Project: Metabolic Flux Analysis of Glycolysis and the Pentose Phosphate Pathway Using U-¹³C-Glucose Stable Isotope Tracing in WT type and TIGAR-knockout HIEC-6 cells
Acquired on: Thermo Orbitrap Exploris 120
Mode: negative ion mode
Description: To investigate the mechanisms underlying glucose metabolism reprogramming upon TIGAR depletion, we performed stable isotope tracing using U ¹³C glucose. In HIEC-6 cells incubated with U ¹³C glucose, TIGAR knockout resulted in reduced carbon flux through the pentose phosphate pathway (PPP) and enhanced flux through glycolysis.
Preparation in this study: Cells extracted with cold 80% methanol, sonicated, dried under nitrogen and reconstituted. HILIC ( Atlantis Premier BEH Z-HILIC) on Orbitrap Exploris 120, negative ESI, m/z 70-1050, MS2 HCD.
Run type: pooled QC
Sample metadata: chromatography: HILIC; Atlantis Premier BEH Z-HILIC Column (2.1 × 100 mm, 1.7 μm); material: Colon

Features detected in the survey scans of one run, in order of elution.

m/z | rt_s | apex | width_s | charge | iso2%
158.939 | 397 | 1.2e6 | 6 | - | -
202.079 | 397 | 1.0e6 | 5 | 1 | -
197.895 | 397 | 4.6e5 | 6 | - | -
254.078 | 397 | 4.6e5 | 4 | 1 | -
74.119 | 397 | 4.0e5 | 2 | - | -
650.095 | 397 | 4.0e5 | 5 | - | -
111.009 | 397 | 3.9e5 | 5 | - | -
631.059 | 397 | 3.1e5 | 4 | 1 | -
651.094 | 397 | 3.0e5 | 5 | 1 | -
910.547 | 397 | 2.6e5 | 4 | 2 | -
881.588 | 397 | 2.6e5 | 4 | 2 | -
427.851 | 397 | 2.5e5 | 5 | - | -
909.548 | 397 | 2.5e5 | 4 | - | -
184.986 | 397 | 1.9e5 | 4 | - | -
114.949 | 397 | 1.8e5 | 6 | - | -
604.470 | 397 | 1.8e5 | 5 | - | -
670.061 | 398 | 1.1e6 | 5 | - | -
402.995 | 398 | 1.1e6 | 5 | 1 | -
338.049 | 398 | 1.0e6 | 4 | 1 | 9
128.035 | 398 | 8.3e5 | 2 | 1 | -
203.087 | 398 | 5.3e5 | 5 | - | -
296.063 | 398 | 4.1e5 | 3 | 2 | -
111.020 | 398 | 2.9e5 | 12 | - | -
335.024 | 398 | 2.9e5 | 4 | 2 | -
74.230 | 398 | 1.9e5 | 5 | - | -
306.067 | 398 | 1.3e6 | 3 | - | -
362.994 | 398 | 9.6e5 | 4 | 1 | -
133.014 | 398 | 6.0e5 | 8 | - | -
599.900 | 398 | 3.9e5 | 6 | - | -
143.046 | 398 | 2.3e5 | 4 | - | -
316.060 | 398 | 2.3e5 | 3 | - | -
709.076 | 398 | 2.1e5 | 3 | - | -
564.952 | 398 | 1.9e5 | 5 | - | -
671.056 | 398 | 7.2e5 | 5 | 1 | 21
668.563 | 398 | 3.6e5 | 5 | 1 | -
459.912 | 398 | 3.0e5 | 5 | - | -
275.017 | 398 | 8.7e5 | 5 | - | -
178.884 | 398 | 3.8e5 | 5 | - | -
910.048 | 398 | 2.9e5 | 4 | - | -
650.596 | 398 | 2.8e5 | 5 | 1 | -
586.504 | 398 | 2.2e5 | 5 | - | -
70.348 | 398 | 1.8e5 | 5 | - | -
78.959 | 399 | 1.7e6 | 5 | - | -
655.109 | 399 | 7.8e5 | 7 | - | -
269.436 | 399 | 4.1e5 | 5 | - | -
226.942 | 399 | 3.0e5 | 3 | - | -
266.900 | 399 | 2.5e5 | 3 | - | -
538.881 | 399 | 2.7e5 | 8 | - | -
374.943 | 399 | 2.3e5 | 4 | - | -
661.087 | 399 | 2.3e5 | 6 | 2 | -
194.901 | 399 | 1.8e5 | 3 | - | -
168.989 | 399 | 7.9e5 | 3 | - | -
504.943 | 399 | 4.9e5 | 7 | - | -
442.017 | 399 | 4.6e5 | 6 | - | -
189.040 | 399 | 3.3e5 | 2 | - | -
677.090 | 400 | 2.2e5 | 4 | 1 | -
96.970 | 401 | 6.8e5 | 7 | - | -
561.861 | 401 | 3.5e5 | 5 | - | -
199.851 | 401 | 2.6e5 | 7 | - | -
316.890 | 401 | 2.6e5 | 8 | - | -
136.892 | 401 | 8.0e5 | 5 | - | -
294.831 | 401 | 7.4e5 | 7 | 1 | 7
274.880 | 401 | 2.4e5 | 49 | - | -
114.934 | 402 | 5.0e5 | 3 | - | -
141.017 | 402 | 1.0e6 | 4 | - | -
168.989 | 402 | 6.8e5 | 2 | - | -
270.889 | 403 | 2.0e5 | 13 | - | -
117.929 | 403 | 1.1e6 | 2 | - | -
136.892 | 403 | 6.9e5 | 2 | - | -
114.934 | 403 | 5.4e5 | 2 | - | -
141.017 | 404 | 1.1e6 | 3 | - | -
96.970 | 404 | 6.5e5 | 7 | - | -
99.926 | 404 | 2.5e5 | 4 | - | -
117.929 | 404 | 1.2e6 | 8 | - | -
118.927 | 404 | 3.0e5 | 5 | - | -
177.903 | 405 | 4.3e5 | 10 | - | -
191.984 | 405 | 2.5e5 | 5 | - | -
135.895 | 405 | 2.7e5 | 2 | - | -
601.009 | 406 | 5.6e5 | 4 | 1 | -
173.104 | 406 | 5.1e5 | 1 | - | -
622.991 | 406 | 2.8e5 | 4 | 1 | -
176.895 | 406 | 9.9e5 | 14 | - | -
196.904 | 406 | 3.4e5 | 2 | - | -
118.927 | 407 | 3.4e5 | 5 | - | -
135.895 | 407 | 2.5e5 | 2 | - | -
141.017 | 407 | 1.2e6 | 2 | - | -
89.024 | 407 | 3.1e5 | 8 | - | -
131.083 | 408 | 1.2e6 | 2 | - | -
135.895 | 409 | 2.3e5 | 2 | - | -
231.063 | 409 | 2.3e5 | 7 | - | -
168.989 | 410 | 7.4e5 | 7 | - | -
156.078 | 410 | 2.3e5 | 7 | 1 | -
166.984 | 410 | 2.3e5 | 4 | - | -
369.198 | 410 | 7.4e5 | 5 | 1 | -
290.043 | 410 | 3.3e5 | 9 | 1 | -
141.017 | 410 | 1.1e6 | 3 | - | -
96.970 | 410 | 5.8e5 | 2 | - | -
191.984 | 410 | 2.5e5 | 3 | - | -
255.107 | 410 | 9.7e5 | 8 | 1 | -
258.082 | 410 | 1.9e5 | 6 | - | -
289.045 | 411 | 2.3e5 | 8 | - | -
154.947 | 411 | 7.6e5 | 9 | - | -
134.047 | 411 | 2.3e5 | 3 | - | -
293.063 | 411 | 2.8e5 | 8 | - | -
134.047 | 412 | 2.2e5 | 4 | - | -
99.926 | 412 | 2.2e5 | 1 | - | -
141.017 | 413 | 1.2e6 | 1 | - | -
118.927 | 413 | 3.4e5 | 5 | - | -
99.926 | 414 | 2.9e5 | 5 | - | -
168.989 | 414 | 7.5e5 | 6 | - | -
131.083 | 415 | 8.3e5 | 2 | - | -
158.939 | 415 | 3.9e5 | 2 | - | -
78.959 | 416 | 4.1e5 | 10 | - | -
89.024 | 416 | 2.6e5 | 11 | - | -
135.895 | 416 | 2.4e5 | 2 | - | -
141.017 | 416 | 1.4e6 | 4 | - | -
158.939 | 416 | 3.7e5 | 4 | - | -
168.989 | 417 | 8.0e5 | 3 | - | -
141.017 | 417 | 1.4e6 | 2 | - | -
117.929 | 417 | 1.3e6 | 20 | - | -
99.926 | 417 | 2.6e5 | 5 | - | -
130.087 | 418 | 1.7e5 | 82 | - | -
173.104 | 420 | 9.1e5 | 6 | - | -
294.831 | 420 | 2.3e5 | 8 | - | -
191.984 | 421 | 3.0e5 | 22 | 1 | -
118.927 | 421 | 3.5e5 | 12 | - | -
141.017 | 421 | 1.4e6 | 2 | - | -
236.971 | 421 | 7.4e5 | 39 | - | -
158.939 | 421 | 3.9e5 | 3 | - | -
96.970 | 422 | 4.3e5 | 2 | - | -
158.939 | 423 | 3.8e5 | 1 | - | -
168.989 | 423 | 7.6e5 | 3 | - | -
196.903 | 424 | 6.4e5 | 60 | - | -
114.934 | 424 | 6.3e5 | 21 | - | -
115.921 | 425 | 2.1e5 | 2 | - | -
99.926 | 426 | 2.4e5 | 4 | - | -
196.994 | 426 | 2.0e5 | 14 | - | -
114.934 | 427 | 6.3e5 | 5 | - | -
172.958 | 427 | 5.5e5 | 9 | - | -
133.014 | 427 | 5.2e5 | 6 | - | -
100.934 | 427 | 4.9e5 | 3 | - | -
115.921 | 427 | 2.8e5 | 2 | - | -
73.029 | 427 | 2.0e5 | 4 | - | -
313.186 | 427 | 7.0e5 | 7 | 1 | -
230.076 | 427 | 3.5e5 | 8 | 1 | -
284.920 | 427 | 2.8e5 | 12 | - | -
265.057 | 427 | 2.3e5 | 10 | - | -
96.970 | 428 | 4.5e5 | 3 | - | -
192.911 | 428 | 1.4e6 | 13 | - | -
236.953 | 428 | 1.0e6 | 28 | - | -
136.892 | 428 | 7.9e5 | 10 | - | -
154.947 | 428 | 7.9e5 | 16 | - | -
322.058 | 428 | 5.1e5 | 13 | - | -
196.910 | 428 | 4.0e5 | 64 | - | -
146.102 | 428 | 3.8e5 | 2 | 1 | -
314.930 | 428 | 3.6e5 | 17 | - | -
118.927 | 428 | 3.2e5 | 4 | - | -
321.060 | 428 | 2.5e5 | 12 | - | -
227.101 | 428 | 7.9e5 | 14 | - | -
177.895 | 428 | 1.8e5 | 30 | - | -
408.142 | 428 | 3.7e5 | 7 | - | -
134.047 | 428 | 2.1e5 | 52 | - | -
407.145 | 428 | 2.0e5 | 7 | - | -
261.039 | 428 | 1.9e5 | 13 | - | -
100.934 | 429 | 4.5e5 | 3 | - | -
115.921 | 429 | 3.2e5 | 5 | - | -
99.926 | 429 | 2.7e5 | 4 | - | -
203.057 | 429 | 2.4e5 | 10 | - | -
176.895 | 429 | 1.1e6 | 11 | - | -
236.953 | 429 | 1.0e6 | 23 | - | -
196.904 | 429 | 4.2e5 | 5 | - | -
78.959 | 429 | 3.7e5 | 6 | - | -
135.895 | 429 | 3.1e5 | 14 | - | -
89.024 | 429 | 2.9e5 | 31 | - | -
166.984 | 429 | 2.6e5 | 14 | - | -
262.037 | 429 | 1.7e5 | 10 | 1 | -
172.958 | 429 | 4.7e5 | 1 | - | -
114.934 | 430 | 5.7e5 | 1 | - | -
118.927 | 430 | 3.3e5 | 2 | - | -
158.939 | 430 | 3.1e5 | 5 | - | -
141.017 | 430 | 9.5e5 | 2 | - | -
133.014 | 431 | 2.7e5 | 2 | - | -
112.052 | 431 | 2.3e5 | 70 | - | -
168.989 | 432 | 8.7e5 | 2 | - | -
304.979 | 432 | 3.2e5 | 171 | - | -
135.895 | 432 | 2.8e5 | 5 | - | -
99.926 | 432 | 2.6e5 | 4 | - | -
73.029 | 432 | 2.1e5 | 5 | - | -
172.958 | 433 | 3.8e5 | 8 | - | -
96.970 | 433 | 4.3e5 | 2 | - | -
191.984 | 433 | 2.7e5 | 5 | - | -
194.900 | 433 | 1.8e5 | 20 | - | -
192.911 | 434 | 1.4e6 | 30 | - | -
96.970 | 434 | 4.1e5 | 7 | - | -
196.904 | 435 | 3.7e5 | 1 | - | -
73.029 | 435 | 1.9e5 | 2 | - | -
114.934 | 435 | 6.5e5 | 5 | - | -
158.939 | 435 | 3.8e5 | 5 | - | -
78.959 | 436 | 2.8e5 | 2 | - | -
135.895 | 436 | 2.6e5 | 1 | 1 | -
